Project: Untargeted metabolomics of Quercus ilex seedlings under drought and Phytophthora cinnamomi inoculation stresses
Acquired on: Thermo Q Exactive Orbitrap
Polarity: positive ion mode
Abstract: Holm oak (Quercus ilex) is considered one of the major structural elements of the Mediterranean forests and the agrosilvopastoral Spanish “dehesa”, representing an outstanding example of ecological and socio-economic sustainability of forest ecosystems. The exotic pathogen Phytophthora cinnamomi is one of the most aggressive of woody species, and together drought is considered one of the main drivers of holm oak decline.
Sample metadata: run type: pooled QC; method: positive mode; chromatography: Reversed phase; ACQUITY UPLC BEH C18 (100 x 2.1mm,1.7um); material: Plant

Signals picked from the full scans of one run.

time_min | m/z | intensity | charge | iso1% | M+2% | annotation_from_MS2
5.09 | 107.0489 | 2.5e7 | 1 | 8 | - |
5.11 | 213.0730 | 1.5e8 | 1 | 8 | 1 |
5.11 | 463.1780 | 7.6e7 | 1 | 20 | 4 |
5.11 | 145.0857 | 4.8e7 | 1 | 8 | - | C7H13O3+
5.11 | 208.1176 | 2.0e7 | 1 | 8 | - |
5.11 | 191.0910 | 1.7e7 | 1 | 9 | 23 | C8H15O5+
5.11 | 219.1012 | 1.2e7 | 1 | 13 | - | C13H15O3+
5.14 | 409.1098 | 1.6e7 | 1 | 19 | - | C17H22NaO10+
5.14 | 249.1117 | 1.4e7 | 1 | 15 | - |
5.14 | 409.1826 | 1.2e7 | 1 | 20 | - | C19H30NaO8+
5.17 | 353.1565 | 1.0e7 | 1 | 18 | - |
5.19 | 197.1171 | 3.0e7 | 1 | 12 | - | C11H17O3+
5.22 | 463.1778 | 1.5e7 | 1 | 18 | - |
5.22 | 570.2536 | 1.2e7 | 1 | 31 | - | C27H40NO12+
5.22 | 575.2089 | 1.0e7 | 1 | 31 | - |
5.23 | 617.1128 | 2.1e7 | 1 | 30 | 8 |
5.25 | 249.1118 | 9.7e7 | 1 | 15 | 1 | C14H17O4+
5.25 | 584.2692 | 2.1e7 | 1 | 32 | - |
5.25 | 589.2245 | 2.0e7 | 1 | 30 | - | C28H38NaO12+
5.25 | 267.1223 | 1.7e7 | 1 | 15 | - | C14H19O5+
5.29 | 242.1747 | 2.4e7 | 1 | 15 | - |
5.29 | 118.9788 | 1.1e7 | - | - | - |
5.29 | 415.2082 | 1.0e7 | - | - | - | C22H32NaO6+
5.30 | 197.1169 | 2.4e8 | 1 | 12 | - |
5.30 | 219.0989 | 6.8e7 | 1 | 12 | - | C13H15O3+
5.33 | 137.0595 | 5.3e7 | 1 | 8 | - |
5.33 | 217.0832 | 2.9e7 | 1 | 11 | - |
5.33 | 435.0551 | 2.3e7 | 1 | 20 | 4 |
5.33 | 212.1278 | 1.3e7 | 1 | 12 | - | C11H18NO3+
5.35 | 475.3249 | 6.0e7 | 1 | 26 | 4 |
5.35 | 369.1515 | 4.4e7 | 1 | 18 | 2 | C16H26NaO8+
5.35 | 167.1063 | 3.9e7 | 1 | 11 | - |
5.35 | 453.3428 | 3.7e7 | 1 | 26 | - | C24H45N4O4+
5.35 | 364.1961 | 3.1e7 | 1 | 17 | - | C16H30NO8+
5.35 | 209.1533 | 2.0e7 | 1 | 14 | - |
5.35 | 121.1009 | 1.6e7 | 1 | 10 | - | C9H13+
5.35 | 153.1271 | 1.3e7 | 1 | 11 | - |
5.38 | 503.2089 | 2.0e7 | 1 | 24 | 5 | C21H36NaO12+
5.38 | 498.2535 | 1.1e7 | 1 | 23 | - | C21H40NO12+
5.41 | 247.1301 | 1.8e8 | 1 | 14 | - |
5.41 | 137.0959 | 1.1e8 | 1 | 10 | - | C9H13O+
5.41 | 207.1377 | 9.9e7 | 1 | 13 | - | C13H19O2+
5.41 | 107.0853 | 7.5e7 | 1 | 9 | - | C8H11+
5.41 | 189.1271 | 7.3e7 | 1 | 13 | - | C13H17O+
5.41 | 225.1482 | 6.7e7 | 1 | 13 | - |
5.41 | 161.1322 | 4.9e7 | 1 | 13 | - | C12H17+
5.41 | 135.1166 | 4.4e7 | 1 | 13 | - |
5.41 | 123.0802 | 2.9e7 | 1 | 9 | - | C8H11O+
5.41 | 449.2889 | 2.4e7 | 1 | 31 | - |
5.41 | 153.0907 | 2.1e7 | 1 | 10 | - | C9H13O2+
5.41 | 147.1165 | 2.0e7 | 1 | 11 | - | C11H15+
5.41 | 149.0958 | 1.5e7 | 1 | 10 | - |
5.41 | 463.1777 | 1.5e7 | 1 | 23 | 24 |
5.41 | 471.2708 | 1.4e7 | - | - | - |
5.41 | 473.1984 | 1.2e7 | 1 | 24 | - |
5.41 | 135.0802 | 1.1e7 | 1 | 10 | - | C9H11O+
5.41 | 119.0853 | 1.1e7 | 1 | 10 | - |
5.42 | 101.0595 | 1.4e7 | - | - | - |
5.42 | 219.1012 | 1.3e7 | - | - | - | C13H15O3+
5.42 | 105.0697 | 1.2e7 | - | - | - |
5.46 | 353.1564 | 1.0e7 | - | - | - |
5.51 | 219.1013 | 4.1e7 | 1 | 14 | - |
5.53 | 371.1669 | 1.0e7 | 1 | 18 | - |
5.54 | 477.1933 | 1.3e7 | 1 | 23 | - |
5.55 | 209.1533 | 7.6e7 | 1 | 13 | 1 |
5.55 | 249.1457 | 3.1e7 | 1 | 14 | - |
5.55 | 191.1427 | 2.8e7 | 1 | 14 | - | C13H19O+
5.55 | 193.1584 | 2.2e7 | 1 | 14 | - | C13H21O+
5.55 | 169.1220 | 2.1e7 | 1 | 10 | - | C10H17O2+
5.55 | 353.1564 | 1.6e7 | 1 | 17 | - | C16H26NaO7+
5.57 | 465.1021 | 4.4e7 | 1 | 23 | 5 |
5.57 | 487.0837 | 1.1e7 | 1 | 22 | - |
5.58 | 135.1165 | 6.6e7 | 1 | 11 | - |
5.58 | 225.1481 | 2.5e7 | 1 | 15 | - | C13H21O3+
5.58 | 193.1196 | 1.3e7 | - | - | - |
5.58 | 247.1300 | 1.3e7 | 1 | 14 | - |
5.58 | 607.2559 | 1.2e7 | 1 | 26 | - |
5.62 | 219.1012 | 1.8e7 | 1 | 13 | - | C13H15O3+
5.62 | 249.1093 | 1.5e7 | 1 | 13 | - |
5.65 | 577.2456 | 1.7e7 | 1 | 26 | 6 |
5.65 | 151.1115 | 1.2e7 | 1 | 11 | - |
5.67 | 433.1675 | 4.4e7 | 1 | 18 | - |
5.67 | 243.1700 | 1.6e7 | - | - | - | C12H23N2O3+
5.67 | 265.1518 | 1.6e7 | 1 | 11 | 4 |
5.67 | 401.1587 | 1.6e7 | 1 | 22 | - |
5.67 | 603.2035 | 9.8e6 | 1 | 33 | - |
5.69 | 167.1063 | 2.0e7 | 1 | 11 | - |
5.69 | 369.1513 | 1.6e7 | 1 | 17 | 12 | C16H26NaO8+
5.70 | 487.2142 | 3.4e7 | 1 | 23 | 3 |
5.73 | 533.1984 | 2.5e7 | 1 | 29 | 5 |
5.73 | 163.0750 | 1.4e7 | 1 | 12 | - |
5.73 | 528.2430 | 1.4e7 | 1 | 27 | - |
5.74 | 473.1986 | 3.3e7 | 1 | 22 | - | C20H34NaO11+
5.74 | 328.2589 | 1.3e7 | 1 | 18 | - | C17H34N3O3+
5.74 | 350.2407 | 1.3e7 | 1 | 17 | - |
5.74 | 468.2431 | 1.3e7 | 1 | 21 | - | C20H38NO11+
5.74 | 601.1176 | 1.1e7 | 1 | 33 | - |
5.76 | 571.1986 | 1.5e7 | 1 | 26 | - |
5.77 | 225.1481 | 1.0e7 | - | - | - | C13H21O3+
5.78 | 349.2642 | 1.7e7 | 2 | 38 | - |
5.80 | 249.1457 | 1.6e7 | 1 | 13 | - |
5.80 | 355.1721 | 1.2e7 | 1 | 18 | - | C16H28NaO7+
5.82 | 449.1772 | 1.1e7 | 1 | 23 | - | C21H30NaO9+
5.85 | 411.1982 | 1.9e7 | 1 | 22 | - |
5.85 | 497.1619 | 1.6e7 | 1 | 22 | - | C21H30NaO12+
5.85 | 185.1144 | 1.1e7 | - | - | - |
5.87 | 227.1637 | 1.4e7 | 1 | 14 | - |
5.88 | 588.4090 | 1.7e8 | 1 | 32 | 6 |
5.88 | 631.1281 | 1.2e7 | 1 | 33 | - |
5.89 | 566.4272 | 9.9e7 | 1 | 34 | 6 |
5.89 | 283.7171 | 3.8e7 | 2 | 33 | - |
5.89 | 591.2611 | 1.1e7 | 1 | 28 | 6 | C25H44NaO14+
5.92 | 275.0909 | 1.6e7 | 1 | 16 | - | phloretin, C15H14O5 [M+H]+
5.93 | 355.1721 | 1.7e7 | 1 | 16 | - |
5.93 | 229.0855 | 1.2e7 | 1 | 16 | - | C14H13O3+
5.95 | 135.1165 | 1.7e7 | 1 | 10 | - |
5.96 | 447.1828 | 2.0e7 | 1 | 20 | - |
5.97 | 371.2059 | 1.3e8 | 1 | 21 | 3 |
5.97 | 393.1878 | 1.0e8 | 1 | 20 | 3 |
5.97 | 209.1533 | 8.0e7 | 1 | 13 | - | C13H21O2+
5.97 | 191.1427 | 7.3e7 | 1 | 14 | - |
5.97 | 133.1009 | 4.9e7 | 1 | 10 | - | C10H13+
5.97 | 137.0958 | 2.9e7 | 1 | 9 | - | C9H13O+
5.97 | 193.1584 | 1.2e7 | 1 | 15 | - |
5.97 | 763.3861 | 9.8e6 | 1 | 42 | - |
5.98 | 331.1535 | 4.3e7 | 1 | 21 | - | C19H23O5+
5.98 | 457.2034 | 2.3e7 | 1 | 21 | - |
5.98 | 524.2480 | 1.7e7 | 1 | 30 | 9 | C26H38NO10+
5.98 | 481.1670 | 1.4e7 | 1 | 22 | - | C21H30NaO11+
6.00 | 449.1069 | 1.7e7 | 1 | 23 | - |
6.00 | 529.2034 | 1.1e7 | 1 | 30 | 18 |
6.03 | 563.2088 | 1.5e7 | 1 | 30 | - |
6.05 | 561.2507 | 2.0e7 | 1 | 26 | 6 | C24H42NaO13+
6.07 | 479.1175 | 2.1e7 | 1 | 25 | - | Isorhamnetin-3-O-glucoside, C22H22O12 [M+H]+
6.07 | 405.8060 | 1.6e7 | 2 | 46 | - |
6.07 | 416.7969 | 1.1e7 | 2 | 43 | - |
6.08 | 116.9857 | 2.7e7 | - | - | - |
6.08 | 331.1533 | 1.0e7 | 1 | 22 | - |
6.12 | 135.1165 | 2.5e7 | 1 | 10 | - |
6.12 | 193.1196 | 2.0e7 | 1 | 11 | - |
6.13 | 393.1874 | 3.5e7 | 1 | 21 | - |
6.13 | 209.1532 | 2.5e7 | 1 | 14 | - |
6.13 | 371.2056 | 2.3e7 | 1 | 21 | - |
6.15 | 125.0594 | 2.4e7 | 1 | 10 | - | C7H9O2+
6.16 | 167.1062 | 1.0e9 | 1 | 11 | - |
6.16 | 207.0987 | 5.9e8 | 1 | 11 | - |
6.16 | 121.1009 | 3.2e8 | 1 | 9 | - | C9H13+
6.16 | 123.1165 | 1.4e8 | 1 | 10 | - |
6.16 | 181.1219 | 1.3e8 | 1 | 11 | - | C11H17O2+
6.16 | 139.1114 | 6.6e7 | 1 | 10 | - | C9H15O+
6.16 | 149.0958 | 4.3e7 | 1 | 10 | 1 |
6.16 | 269.0690 | 2.1e7 | 1 | 12 | - |
6.16 | 185.1168 | 1.7e7 | 1 | 14 | - | C10H17O3+
6.16 | 369.2262 | 1.5e7 | 1 | 22 | - | C20H33O6+
6.16 | 202.1433 | 1.5e7 | 1 | 12 | - | C10H20NO3+
6.16 | 105.0696 | 1.2e7 | 1 | 11 | - |
6.19 | 107.0853 | 1.7e7 | 1 | 8 | - | C8H11+
6.20 | 221.0781 | 5.1e7 | 1 | 11 | - | C10H14NaO4+
6.20 | 163.0750 | 4.9e7 | 1 | 11 | - | C10H11O2+
6.20 | 565.2244 | 2.9e7 | 1 | 29 | 7 |
6.20 | 216.1226 | 1.3e7 | 1 | 11 | - | C10H18NO4+
6.20 | 181.0855 | 1.2e7 | 1 | 11 | - |
6.24 | 487.2139 | 1.0e7 | 1 | 24 | - |
6.25 | 409.1827 | 6.1e7 | 1 | 21 | - | C19H30NaO8+
6.25 | 355.1722 | 2.9e7 | 1 | 18 | - |
6.25 | 373.2214 | 1.3e7 | 1 | 20 | - |
6.28 | 167.1064 | 1.7e8 | 1 | 10 | - |
6.28 | 207.0989 | 6.4e7 | 1 | 11 | - | C10H16NaO3+
6.28 | 121.1009 | 5.8e7 | 1 | 10 | - | C9H13+
6.28 | 188.1641 | 3.9e7 | 1 | 11 | - | C10H22NO2+
6.28 | 123.1165 | 3.1e7 | 1 | 10 | - |
6.28 | 149.0958 | 1.1e7 | 1 | 13 | - |
6.28 | 139.1114 | 1.0e7 | 1 | 10 | - |
6.29 | 340.2590 | 1.0e9 | 2 | 41 | - |
6.29 | 679.5113 | 2.9e8 | 1 | 40 | 9 |
6.29 | 701.4931 | 2.4e8 | 1 | 41 | 9 |
6.29 | 181.1219 | 3.5e7 | 1 | 13 | - | C11H17O2+
6.29 | 367.2181 | 1.4e7 | 2 | 41 | - |
6.29 | 362.2405 | 1.1e7 | 2 | 37 | - |
6.30 | 135.1166 | 1.2e8 | 1 | 11 | - |
6.30 | 351.2500 | 9.4e7 | 2 | 41 | - |
6.30 | 193.1197 | 8.3e7 | 1 | 10 | - |
6.30 | 359.2321 | 3.6e7 | 2 | 43 | - |
6.30 | 696.5369 | 1.2e7 | 1 | 44 | 12 |
6.32 | 153.1271 | 3.4e7 | 1 | 11 | - |
6.32 | 107.0853 | 2.2e7 | 1 | 9 | - |
6.32 | 289.1641 | 1.8e7 | 1 | 16 | - | C14H25O6+
6.32 | 311.1463 | 1.5e7 | 1 | 15 | - | C14H24NaO6+
6.36 | 325.2270 | 5.3e7 | 1 | 22 | 2 | Denatonium, C21H29N2O [M]+
6.41 | 531.2401 | 1.2e7 | 1 | 26 | 30 |
6.44 | 507.1826 | 1.2e7 | 1 | 24 | - | C23H32NaO11+
6.45 | 209.1533 | 2.4e7 | 1 | 13 | - | C13H21O2+
6.45 | 249.1457 | 1.9e7 | 1 | 14 | - |
6.45 | 411.1981 | 1.4e7 | 1 | 20 | - |
6.48 | 165.0907 | 2.1e7 | 1 | 11 | - |
6.48 | 223.0937 | 2.0e7 | 1 | 9 | - | C10H16NaO4+
6.55 | 495.1830 | 5.7e7 | 1 | 23 | 2 |
6.55 | 490.2273 | 1.8e7 | 1 | 26 | - | C22H36NO11+
6.55 | 489.2298 | 1.2e7 | - | - | - |
6.56 | 123.1165 | 1.7e7 | 1 | 10 | - | C9H15+
